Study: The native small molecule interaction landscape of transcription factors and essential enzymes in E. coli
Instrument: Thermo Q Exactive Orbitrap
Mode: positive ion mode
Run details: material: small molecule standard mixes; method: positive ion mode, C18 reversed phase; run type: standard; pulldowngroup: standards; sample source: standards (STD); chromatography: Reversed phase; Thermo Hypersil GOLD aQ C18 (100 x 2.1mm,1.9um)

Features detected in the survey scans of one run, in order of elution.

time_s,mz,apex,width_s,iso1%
481,191.179,3.9e4,22,-
482,347.183,4.2e4,34,-
482,253.104,4.0e4,8,-
482,327.178,3.7e4,8,-
483,327.337,6.9e4,30,-
483,584.561,5.4e4,40,-
483,223.133,5.1e4,35,-
483,395.295,4.7e4,15,-
483,251.164,4.5e4,27,-
483,253.252,4.3e4,19,-
483,312.326,3.8e4,7,-
484,583.597,7.2e4,44,-
484,396.420,6.2e4,4,-
484,341.323,5.9e4,27,-
484,257.151,5.4e4,10,-
484,343.508,4.5e4,8,-
485,554.562,2.4e5,7,31
485,254.247,1.2e5,8,-
485,567.554,1.1e5,7,-
485,205.970,4.6e4,14,-
485,245.078,4.2e4,11,-
485,185.153,4.0e4,14,-
485,219.138,3.7e4,10,-
485,339.178,3.7e4,16,-
485,180.102,3.6e4,8,-
486,629.191,1.1e5,5,-
486,294.957,4.7e4,21,-
487,732.617,4.7e4,13,-
487,225.110,4.7e4,20,-
487,223.094,4.3e4,42,-
488,293.135,4.5e4,53,-
488,367.172,4.2e4,8,-
488,247.169,3.9e4,6,-
489,645.579,7.7e4,15,-
489,282.221,5.6e4,95,-
489,339.142,3.8e4,14,-
490,683.349,1.1e5,6,-
490,467.875,5.2e4,4,-
490,221.190,4.7e4,50,-
490,369.188,4.4e4,10,-
491,327.326,8.4e4,8,-
491,579.546,7.4e4,10,-
491,737.574,5.2e4,16,-
491,211.094,3.7e4,7,-
492,177.993,3.7e4,9,-
493,193.159,4.0e4,8,-
494,451.327,5.0e4,29,-
495,710.285,2.1e5,6,-
495,372.373,1.4e5,12,-
495,259.245,1.2e5,22,-
495,484.472,9.9e4,22,-
495,327.307,9.6e4,84,-
495,309.131,7.9e4,61,-
495,281.266,7.8e4,12,-
495,655.647,6.6e4,21,-
495,323.146,5.3e4,46,-
495,167.070,4.7e4,29,-
495,223.205,4.5e4,34,-
495,312.325,4.4e4,7,-
496,495.266,2.0e5,6,-
496,753.420,1.6e5,5,55
496,755.620,9.0e4,15,-
496,441.266,8.6e4,7,-
496,284.331,7.8e4,50,-
496,782.938,7.1e4,69,-
496,389.326,6.8e4,131,-
496,628.498,6.4e4,16,-
496,531.386,6.1e4,7,-
496,734.649,5.1e4,21,-
496,249.257,5.1e4,44,-
496,769.637,5.1e4,7,-
496,179.143,4.4e4,12,-
497,748.539,2.4e5,5,37
497,439.202,2.1e5,5,35
497,767.374,1.9e5,7,77
497,761.382,1.1e5,8,-
497,762.381,1.1e5,5,-
497,607.614,9.5e4,12,-
498,677.466,1.7e5,7,-
498,741.465,1.6e5,6,-
498,251.046,1.6e5,8,-
498,753.348,1.4e5,5,-
498,670.411,1.4e5,6,-
498,305.303,1.3e5,59,-
498,762.558,1.1e5,8,-
498,743.394,1.0e5,6,-
498,803.447,9.9e4,7,-
498,791.498,6.5e4,5,-
498,336.562,5.7e4,4,-
498,423.130,5.6e4,32,-
498,321.131,5.6e4,42,-
498,334.170,5.3e4,37,-
498,394.352,5.1e4,34,-
499,495.251,1.3e5,9,-
499,662.999,1.1e5,7,-
499,733.645,9.5e4,114,-
499,669.460,7.1e4,7,-
499,662.445,7.0e4,8,-
499,513.268,6.3e4,126,-
499,347.183,5.4e4,26,-
